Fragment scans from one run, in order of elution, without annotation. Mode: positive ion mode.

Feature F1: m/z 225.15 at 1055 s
137.1677	15
147.0209	5
149.0221	4
165.0959	20
179.0786	100
183.1004	8
189.2167	10
197.2016	12
207.1286	81
208.0774	73

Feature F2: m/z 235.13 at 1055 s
106.9084	8
150.8986	17
164.9585	11
175.0516	12
179.0123	28
189.0868	18
191.0442	10
193.0108	10
217.1074	100
218.0562	7

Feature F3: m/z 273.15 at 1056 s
97.0542	3
162.9523	4
171.0611	3
172.9591	10
199.0185	17
213.0962	5
227.1932	8
231.0168	3
245.1075	6
255.0709	100

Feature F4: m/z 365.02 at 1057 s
125.0115	26
202.0644	10
220.0137	19
301.0363	7
306.8622	18
319.0863	12
322.9025	15
329.0740	19
346.2026	23
347.0549	100

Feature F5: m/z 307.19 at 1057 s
217.1627	4
243.1484	6
247.1380	11
249.1320	6
260.9919	52
271.0508	12
279.0420	6
288.2709	4
289.0572	100
290.0797	4

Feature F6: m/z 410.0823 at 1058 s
313.2002	9
347.1701	16
364.1835	18
365.1058	94
373.3575	30
374.2706	16
375.1237	12
391.2354	80
392.1312	100
393.0262	48

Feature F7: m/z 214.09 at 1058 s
140.9639	11
154.1201	3
157.9803	100
168.0451	2
172.9102	4
186.0839	3
196.0443	13

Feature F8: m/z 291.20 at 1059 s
163.0184	22
197.0335	56
207.0444	21
216.9885	7
227.1238	10
231.1204	11
245.0965	18
249.1418	9
255.0935	10
273.0927	100

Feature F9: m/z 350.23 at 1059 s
286.1428	6
287.2734	35
290.3549	7
304.1179	15
304.9773	28
307.1217	8
314.0821	13
315.0068	9
332.0189	100
333.1723	31

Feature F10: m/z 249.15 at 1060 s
187.1737	8
189.0690	10
191.0217	8
193.1322	6
203.1051	31
205.1647	6
207.0687	13
213.0259	6
221.1441	21
231.0605	100

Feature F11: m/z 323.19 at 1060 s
249.1876	8
259.1096	5
263.2893	5
277.0622	11
279.0862	6
281.1633	5
287.1523	8
295.1904	6
305.1317	100
306.1417	13

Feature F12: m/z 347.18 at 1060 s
174.1557	6
214.2686	6
267.1351	4
283.0583	6
287.1898	8
301.0458	17
303.1730	6
311.1171	14
319.0457	4
329.1466	100

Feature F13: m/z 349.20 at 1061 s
285.1821	7
287.1926	6
289.0589	6
291.2222	5
303.0918	15
312.9962	20
316.9889	5
321.0367	5
331.0972	100
332.0817	5

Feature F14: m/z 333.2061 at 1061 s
207.0422	4
259.1033	4
269.1085	9
271.2600	4
273.1077	9
287.1466	20
289.3197	3
297.1567	18
305.1358	5
315.0612	100

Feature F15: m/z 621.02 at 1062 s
549.4208	25
557.1322	13
561.2411	11
567.1096	12
584.0856	23
585.2601	29
586.2705	15
602.2602	51
603.2004	100
604.3997	13

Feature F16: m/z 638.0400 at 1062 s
456.7210	14
583.2672	10
584.7933	24
593.1606	20
601.2175	35
602.1981	9
602.7723	42
619.1905	100
620.2461	65
620.9194	11

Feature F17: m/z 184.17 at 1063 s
55.9751	3
69.9348	7
85.9596	3
110.1102	4
112.0167	100
124.0097	6
127.9885	22
142.0034	14
155.9453	3
166.0902	34

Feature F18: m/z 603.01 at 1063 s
456.9943	21
457.8121	5
521.5208	11
539.2527	11
541.0059	5
557.0627	15
565.8726	6
566.7256	19
584.1447	61
584.9901	100

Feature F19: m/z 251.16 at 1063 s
173.0489	5
177.0932	5
187.1518	6
191.0661	6
201.1083	8
205.0201	17
209.0429	10
215.1327	6
223.1709	5
233.0500	100

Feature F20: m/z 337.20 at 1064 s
208.9492	4
235.0992	4
273.1132	5
275.3280	5
277.1178	5
279.1413	4
291.1734	11
293.1252	4
301.1121	23
319.0640	100

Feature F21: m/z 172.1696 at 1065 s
116.0499	39
130.1327	100

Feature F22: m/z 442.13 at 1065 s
378.2876	15
378.8435	56
379.3493	47
380.1582	16
395.4540	15
396.2664	19
396.9048	100
423.1894	97
424.0920	62
425.0633	30

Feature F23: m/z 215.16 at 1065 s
145.1097	5
159.1980	6
165.1301	13
169.1320	8
172.1399	5
173.0843	22
179.0455	5
187.1223	17
197.0129	100
200.1281	5

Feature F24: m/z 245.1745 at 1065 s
185.1404	12
189.0784	4
198.9813	15
200.9890	4
203.1344	6
207.0506	4
209.0543	7
217.0605	11
227.0700	100
227.9872	5

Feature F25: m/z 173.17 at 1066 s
115.9872	44
117.0206	30
130.0769	92
131.0889	100
131.9930	5
145.0014	4

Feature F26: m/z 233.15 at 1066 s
121.0797	16
149.1253	19
159.0196	30
171.1335	22
173.1628	13
175.0219	11
187.1655	14
190.9937	38
205.0743	22
215.0759	100

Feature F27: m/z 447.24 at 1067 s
383.0543	6
385.0502	4
386.9695	5
401.1028	10
402.2524	5
403.2292	4
411.1164	17
428.1130	7
429.0901	100
429.9428	5

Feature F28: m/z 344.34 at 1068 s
172.0973	100
173.1248	81
281.2645	4
298.2247	4
298.9922	4
300.0456	2
309.0063	2
316.1093	4
326.1013	27
327.1197	16

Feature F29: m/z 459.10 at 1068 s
283.1760	6
331.2030	11
395.1200	12
413.1129	24
414.1866	5
415.1898	7
422.0132	6
423.1505	17
440.2210	31
441.0921	100

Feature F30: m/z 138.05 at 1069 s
81.8717	8
93.0897	7
95.0592	6
95.9364	100
97.0267	33
109.0342	7
110.0825	63
115.1251	2
120.0088	35
120.8609	20

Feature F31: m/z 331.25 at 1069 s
202.9654	7
267.1487	11
271.1081	4
277.1084	3
285.1317	6
287.1391	3
295.1555	17
313.1759	100

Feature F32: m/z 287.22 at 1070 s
205.0210	2
213.2717	3
226.9418	4
241.0819	11
243.0245	2
245.0468	5
251.0404	11
254.9633	4
259.2202	5
269.1072	100

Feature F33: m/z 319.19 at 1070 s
191.0211	5
245.0767	7
255.1806	7
259.0837	10
261.1471	6
273.1277	16
275.2070	5
283.1560	16
291.1299	5
301.1470	100

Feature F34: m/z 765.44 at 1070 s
231.0308	10
341.1149	18
395.1735	8
466.9657	8
691.0137	11
711.1699	14
721.4095	14
729.3225	27
746.7642	18
747.2838	100

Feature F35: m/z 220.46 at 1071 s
165.2015	19
174.9703	40
177.0433	20
177.9469	32
179.0610	33
193.1110	26
202.0136	100
203.0194	61
204.1531	22
205.0582	19

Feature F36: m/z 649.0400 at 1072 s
521.2880	14
567.1392	15
602.1213	21
603.4242	26
613.2795	39
614.1229	17
619.3903	14
630.2463	61
631.0809	100
632.4026	16

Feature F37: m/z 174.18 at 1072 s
115.9397	21
117.0486	43
117.9687	52
127.9490	5
130.0373	82
131.0621	91
132.0572	100
156.0922	13

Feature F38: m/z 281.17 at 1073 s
165.1296	5
193.1223	5
221.0727	6
223.2019	6
235.0671	15
237.1461	5
245.1233	16
248.9735	4
253.1597	9
263.0170	100

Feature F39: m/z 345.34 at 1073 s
172.1273	14
173.1183	21
174.1448	12
263.1157	4
281.1778	8
283.1140	5
285.2495	9
299.2773	12
309.0236	12
327.0373	100

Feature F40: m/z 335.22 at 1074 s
261.2340	6
271.1545	13
275.1150	5
281.1273	4
289.1099	21
291.1539	6
299.2259	15
307.1208	4
317.1008	100
318.1271	6

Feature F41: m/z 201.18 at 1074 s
82.9580	7
95.0014	8
97.0384	3
108.9970	12
123.0493	3
159.0507	6
165.0895	49
169.1579	7
173.0892	9
183.0460	100

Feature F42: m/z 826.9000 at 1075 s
437.3238	23
528.0329	22
615.1701	21
699.1963	28
765.1522	27
791.3420	86
795.2365	31
807.8863	41
808.5157	100
809.2221	36

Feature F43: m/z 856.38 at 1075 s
372.3400	18
594.0627	26
611.4879	18
615.1483	22
630.2654	18
752.5167	22
794.3517	19
795.1202	19
819.9064	21
838.1122	100

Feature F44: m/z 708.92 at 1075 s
327.0602	21
563.2779	25
631.7870	23
645.1223	30
651.4346	22
661.1041	29
665.2002	55
689.8406	34
690.3572	100
691.2169	95

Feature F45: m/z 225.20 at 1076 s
83.0045	4
99.9575	100
108.9112	3
122.9980	2
142.9951	8
165.1412	2
183.1453	3
189.0432	2
207.1066	20
210.0930	3

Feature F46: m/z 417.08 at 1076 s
182.9560	5
353.1078	6
355.3270	4
371.2078	6
381.3232	10
387.0593	9
398.1655	11
399.0949	39
402.0464	100
402.9818	27

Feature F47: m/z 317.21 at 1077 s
229.0776	5
243.1383	9
253.1720	12
257.0483	13
271.0916	29
273.0267	7
281.2074	15
289.1293	8
299.0952	100
300.1501	5

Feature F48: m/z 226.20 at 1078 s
99.9292	100
100.9781	66
143.1109	8
144.1368	9
184.1922	3
184.8357	3
194.0087	4
198.1880	3
208.0486	31
209.0436	5

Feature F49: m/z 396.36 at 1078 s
172.1977	3
225.2443	100
268.2254	8
333.0892	10
350.2626	4
351.1862	15
360.2570	4
361.1140	5
378.1379	32
379.0927	23

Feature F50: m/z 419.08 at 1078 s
291.0557	14
292.2243	4
373.1562	8
383.0551	10
389.0625	12
400.1016	11
401.1141	40
403.0067	7
404.0858	100
405.0530	21

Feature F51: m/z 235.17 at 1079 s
161.1035	9
175.0834	25
179.0068	36
189.1976	32
191.0174	36
193.0480	18
199.1811	15
207.1174	13
217.0343	100
218.0277	11

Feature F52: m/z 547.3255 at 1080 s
215.1553	32
233.2233	24
251.2061	28
261.1313	18
269.1609	11
419.1966	29
501.1978	14
503.1993	9
511.2377	29
529.1455	100

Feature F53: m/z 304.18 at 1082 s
112.9508	69
245.1403	3
257.2251	3
258.1781	3
261.1248	3
268.1065	2
285.1866	11
286.1136	27
286.9433	100
294.9334	2

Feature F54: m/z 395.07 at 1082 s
135.0004	6
163.1877	8
169.1399	8
190.1291	8
217.0775	7
267.1015	100
349.1306	8
359.1858	5
376.1074	11
377.0840	41

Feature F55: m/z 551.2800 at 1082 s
423.2905	6
437.2631	5
487.1443	7
497.3121	11
507.1086	11
515.0446	50
515.8071	6
532.1532	5
533.0566	100
533.8464	8

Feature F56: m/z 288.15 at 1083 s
113.0382	13
114.0336	14
200.1795	14
228.1430	20
229.0514	11
242.0559	18
246.1486	22
255.8844	11
270.0780	100
271.2045	11

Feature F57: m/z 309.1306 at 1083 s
223.1871	17
233.0183	9
249.2192	14
263.3309	8
264.1014	27
266.1361	17
281.9913	15
291.1349	35
292.1599	100
292.9390	13

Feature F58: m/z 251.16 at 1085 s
187.2132	5
191.0002	5
193.0784	4
201.1059	5
205.1136	11
207.2145	4
209.1821	7
215.0688	6
223.0376	4
233.1467	100

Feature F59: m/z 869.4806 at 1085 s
468.2871	9
473.2379	7
629.2818	7
631.4242	6
647.2856	11
665.4343	8
834.2252	22
842.4940	6
851.3999	22
852.4428	100

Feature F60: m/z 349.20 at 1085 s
271.1310	3
275.1049	4
285.1395	8
289.1464	5
295.2870	4
303.1910	17
304.2932	4
313.1267	18
330.1447	4
331.1262	100

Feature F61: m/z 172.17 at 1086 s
59.8977	3
116.0353	42
130.0479	100
130.8940	2
154.0195	4

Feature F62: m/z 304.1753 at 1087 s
113.0111	24
113.9674	7
163.1130	5
243.0691	4
244.9891	12
259.1038	24
269.1808	13
286.0103	6
287.0038	100
287.8625	38

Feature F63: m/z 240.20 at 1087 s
94.9407	6
109.0238	4
120.9424	3
128.0058	14
130.0958	40
163.1721	4
187.0774	35
205.1968	12
222.1421	48
223.0681	100

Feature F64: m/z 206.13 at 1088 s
80.9465	14
93.0325	13
94.9646	12
96.9469	17
107.0992	17
113.9406	11
134.9685	89
153.0105	100
170.0802	68
188.0590	24

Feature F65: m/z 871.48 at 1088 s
468.3765	14
647.1022	21
657.2202	16
674.3201	17
675.5820	22
827.3831	14
834.2584	13
843.3595	27
852.4115	85
853.2150	100

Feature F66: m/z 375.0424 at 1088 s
247.0891	100
248.1164	6
329.1560	6
330.1015	3
339.0782	2
356.1534	11
357.1104	37

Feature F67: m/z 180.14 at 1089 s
123.9572	100
134.0606	10
135.1700	7
135.9263	9
137.0534	21
137.9506	21
145.1447	10
152.1489	11
162.0271	35
162.9799	12

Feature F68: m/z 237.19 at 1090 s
147.0607	9
149.0665	9
151.0331	7
163.0792	13
165.0464	18
177.0021	10
191.0711	9
195.0599	11
201.1234	11
219.0895	100

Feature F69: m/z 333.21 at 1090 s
269.3116	9
271.1092	4
273.1393	6
279.2296	3
287.1474	15
289.0784	7
297.0829	17
301.0919	5
305.2649	7
315.2485	100

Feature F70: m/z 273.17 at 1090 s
109.0148	8
126.9220	59
199.2090	8
213.1001	12
227.0222	20
231.0000	10
237.1520	7
245.1348	14
255.0400	100
256.0583	6

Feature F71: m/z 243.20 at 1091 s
161.2085	3
171.1082	5
183.0002	5
185.0720	5
187.0197	5
201.0086	12
207.1475	12
215.1025	12
225.0341	100
226.0895	4

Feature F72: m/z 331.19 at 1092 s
257.1257	4
266.9967	7
269.0426	11
271.0952	6
277.0035	4
285.1641	16
287.0742	10
295.1718	20
303.1287	5
313.0933	100

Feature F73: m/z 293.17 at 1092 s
219.2106	19
220.2258	7
233.2465	9
247.0962	16
249.0804	9
251.2093	5
256.9980	16
265.1989	6
274.3153	5
275.1216	100

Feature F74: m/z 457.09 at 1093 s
283.1723	9
293.1698	26
311.1115	38
329.0423	56
330.2333	11
393.2695	12
410.9712	19
420.9721	23
438.1680	27
439.0595	100

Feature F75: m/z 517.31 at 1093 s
215.2290	15
233.1134	8
251.1537	11
389.2158	15
453.2260	13
471.2057	9
481.1436	23
489.2791	9
499.1043	100
500.0569	13

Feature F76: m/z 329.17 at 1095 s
175.0260	5
265.1981	5
269.1412	6
271.1813	4
283.0991	17
284.1696	8
285.0653	9
286.9557	8
293.2139	20
311.0690	100

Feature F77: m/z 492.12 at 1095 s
351.1624	10
429.1256	26
432.0646	11
447.2084	22
455.1671	24
456.1729	36
456.9183	19
473.2311	39
474.1655	100
475.1398	43

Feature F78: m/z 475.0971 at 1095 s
329.3128	9
347.0657	12
411.2097	9
428.1257	9
429.0746	25
430.1083	8
438.2622	10
439.0899	31
456.1578	49
457.1201	100

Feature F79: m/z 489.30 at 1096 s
361.3153	12
371.2139	17
397.1114	16
415.1830	21
429.2518	71
430.4051	12
443.1847	24
453.0901	41
470.7338	20
471.2537	100

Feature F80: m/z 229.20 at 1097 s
130.0395	59
131.0499	100
145.0601	3
169.0707	3
173.0538	6
186.9775	7
193.2113	11
201.0933	12
210.9500	46
211.9957	3

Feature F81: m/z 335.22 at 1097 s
253.1850	4
261.1031	4
271.1454	9
273.0884	3
275.1950	9
289.2089	15
299.1518	21
303.0286	3
317.1105	100
317.9993	4

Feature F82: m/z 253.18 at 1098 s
125.0764	4
142.9906	5
179.0320	4
189.2392	6
193.0967	68
207.0857	20
211.0242	4
217.1954	9
224.9707	5
235.0182	100

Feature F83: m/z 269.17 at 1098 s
105.0104	5
109.0096	5
129.0087	5
201.1054	7
209.0779	6
211.0046	7
223.0514	11
233.0515	15
241.2045	6
251.0547	100

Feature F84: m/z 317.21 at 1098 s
174.9959	5
215.1247	7
242.9936	5
253.2375	10
257.0679	9
271.1356	34
275.1117	5
281.1205	15
289.2435	8
299.1101	100

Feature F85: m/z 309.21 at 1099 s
235.1127	3
245.1797	4
247.2678	5
249.1542	6
263.0071	12
265.1484	5
273.0530	11
281.2150	3
291.0428	100
292.1445	3

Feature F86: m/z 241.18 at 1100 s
70.9757	5
108.0098	12
124.9579	25
166.9989	7
177.1451	83
194.9813	24
199.0924	10
205.0969	24
213.2298	7
223.0920	100

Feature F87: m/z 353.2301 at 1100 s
248.9651	4
289.2112	5
293.1300	5
295.1170	4
307.1478	16
309.1507	6
317.0230	10
321.1624	6
335.1155	100
336.1122	4

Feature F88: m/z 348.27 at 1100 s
266.3040	10
284.1729	11
290.2081	10
302.0838	11
302.8860	7
312.1271	16
313.1981	9
320.1347	8
330.1775	100
331.0293	45

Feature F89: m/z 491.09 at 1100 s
327.1104	12
345.1469	13
346.2789	10
363.2054	13
430.3493	7
445.1754	6
454.2051	6
455.1244	23
472.1865	7
472.9804	100

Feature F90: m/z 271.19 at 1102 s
171.1816	6
197.1650	5
211.1211	6
215.1672	7
225.1283	8
227.1638	6
235.2079	12
243.1331	11
253.0764	100
271.1874	6

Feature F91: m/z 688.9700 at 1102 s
423.4040	12
525.2085	12
545.4474	12
560.6863	14
643.2492	15
644.4470	16
645.2415	15
653.3713	47
670.1923	100
671.1180	82

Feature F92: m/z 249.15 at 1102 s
160.9958	6
175.0031	6
187.0114	18
189.0976	12
203.1239	17
207.1532	8
213.1502	7
221.0653	14
231.0490	100
232.2222	6

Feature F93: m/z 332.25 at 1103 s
202.9876	2
268.1252	4
278.2021	9
286.2328	3
286.9714	3
288.1349	3
296.2231	100
314.0784	95
315.1080	3

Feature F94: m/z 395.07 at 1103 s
122.9540	9
151.0832	17
168.9965	43
193.0110	8
235.0343	27
253.0852	26
267.1158	100
349.1466	12
376.1748	10
377.0979	39

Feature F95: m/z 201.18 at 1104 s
95.0191	3
109.1396	3
124.8968	3
144.9490	6
155.1272	4
159.0223	18
160.0418	3
165.0468	9
173.0488	34
183.1074	100

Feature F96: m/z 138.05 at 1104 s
55.9434	5
68.9517	2
80.9907	8
82.0773	4
95.9650	100
96.9213	17
109.9818	34
116.8815	4
119.9358	62
120.9576	22

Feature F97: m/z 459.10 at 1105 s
313.3484	9
314.2022	12
331.1086	9
395.2037	15
400.8966	24
413.0715	16
415.2262	10
423.0646	24
440.1993	31
441.1171	100

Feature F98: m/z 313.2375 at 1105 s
213.0649	8
231.0745	6
239.1269	4
249.1608	20
253.1013	6
267.1436	93
269.1982	4
277.1630	19
285.2430	5
295.1706	100

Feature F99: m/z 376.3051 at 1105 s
249.2648	4
295.2838	6
313.0923	33
329.9924	3
331.0814	100
340.1927	3
348.2700	3
357.1630	5
358.1568	36
358.9930	17

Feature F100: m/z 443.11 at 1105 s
297.1160	21
298.1626	7
315.2427	26
316.1451	7
379.2199	7
397.1209	19
399.2949	6
407.2491	13
424.2245	16
425.0824	100

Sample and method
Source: Spheciospongia vesparium
Instrument: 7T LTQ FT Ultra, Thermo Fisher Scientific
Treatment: exhalent seawater
Method: reverse phase LC, positive ESI, FT-ICR
Material: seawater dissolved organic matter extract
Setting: near-shore hard bottom reef
Study: MetaboLights MTBLS281 - GNPS Sponge exhalent seawater contains a unique chemical profile of dissolved organic matter
MassIVE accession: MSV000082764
